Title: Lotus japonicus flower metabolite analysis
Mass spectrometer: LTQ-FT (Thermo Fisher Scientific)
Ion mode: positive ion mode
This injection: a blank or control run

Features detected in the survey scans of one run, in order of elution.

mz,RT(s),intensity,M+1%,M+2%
295.266,2750,2.7e4,-,-
250.210,2752,3.9e4,-,-
217.105,2752,8.4e3,-,-
328.232,2753,6.3e4,-,-
349.184,2753,3.8e4,-,-
294.264,2753,6.7e4,-,-
249.206,2753,4.8e4,-,-
229.141,2754,7.1e3,-,-
271.188,2755,7.0e4,-,-
285.210,2756,1.8e4,-,-
217.105,2757,9.3e3,-,-
294.264,2758,7.1e4,-,-
266.233,2758,5.6e4,-,-
239.149,2758,6.6e3,-,-
271.188,2760,6.8e4,-,-
224.186,2760,8.1e3,-,-
249.206,2761,4.7e4,-,-
240.182,2762,6.0e4,-,-
271.188,2764,7.0e4,-,-
283.175,2765,8.5e3,-,-
229.141,2765,7.0e3,-,-
266.233,2765,5.8e4,17,-
249.206,2765,4.8e4,-,-
261.131,2765,2.6e4,-,-
239.149,2765,8.5e3,-,-
207.159,2765,6.6e3,-,-
327.203,2767,1.9e4,-,-
239.149,2769,5.7e3,-,-
345.231,2772,4.0e3,-,-
285.210,2773,1.6e4,-,-
432.280,2773,1.1e4,-,-
295.267,2774,1.3e4,-,-
261.131,2775,2.7e4,-,-
217.105,2776,9.3e3,-,-
256.175,2777,1.2e4,-,-
329.239,2778,1.3e4,-,-
250.209,2780,3.3e4,-,-
252.217,2780,8.0e3,-,-
207.159,2780,4.8e3,-,-
393.209,2780,4.0e3,-,-
229.141,2781,7.6e3,-,-
271.188,2783,7.3e4,-,-
249.206,2783,4.6e4,-,-
267.236,2783,9.7e3,-,-
240.180,2783,5.2e3,-,-
239.151,2784,6.7e4,-,-
252.217,2785,9.9e3,-,-
294.260,2785,4.9e3,-,-
294.264,2787,6.4e4,-,-
284.207,2787,2.9e4,-,-
767.156,2787,4.0e3,-,-
300.202,2788,2.2e4,-,-
217.105,2788,1.1e4,-,-
229.141,2788,7.1e3,-,-
207.159,2789,8.4e3,-,-
284.207,2790,2.6e4,-,-
249.206,2792,4.3e4,-,-
256.175,2792,1.1e4,-,-
301.203,2793,2.7e4,-,-
261.131,2793,2.4e4,-,-
344.228,2793,2.2e4,-,-
272.191,2793,1.4e4,-,-
266.232,2794,5.3e4,18,-
207.159,2794,6.4e3,-,-
224.186,2797,5.8e3,-,-
329.236,2797,3.8e3,-,-
239.148,2799,7.2e4,-,-
266.233,2799,5.3e4,-,-
261.131,2799,2.3e4,-,-
224.186,2800,7.1e3,-,-
432.280,2802,6.0e3,-,-
229.141,2803,7.7e3,-,-
266.233,2806,5.3e4,-,-
249.206,2806,4.9e4,-,-
252.217,2806,8.4e3,-,-
294.260,2806,5.5e3,-,-
324.207,2806,3.8e3,-,-
416.285,2806,3.1e3,-,-
207.159,2807,6.3e3,-,-
344.228,2809,2.2e4,-,-
327.201,2809,5.5e3,-,-
345.231,2810,1.4e4,-,-
224.186,2810,8.1e3,-,-
207.159,2811,4.6e3,-,-
261.131,2812,2.5e4,21,-
256.175,2812,1.2e4,-,-
285.210,2812,4.9e3,-,-
432.279,2814,9.3e3,-,-
249.206,2814,4.9e4,18,-
229.141,2814,7.0e3,-,-
266.232,2816,5.8e4,-,-
345.231,2816,4.0e3,-,-
328.232,2817,4.7e4,-,-
272.191,2817,1.3e4,-,-
388.254,2820,3.5e4,-,-
240.181,2820,6.2e3,-,-
349.184,2821,4.1e4,-,-
344.228,2821,2.4e4,-,-
328.233,2821,2.4e4,-,-
393.209,2821,3.8e3,-,-
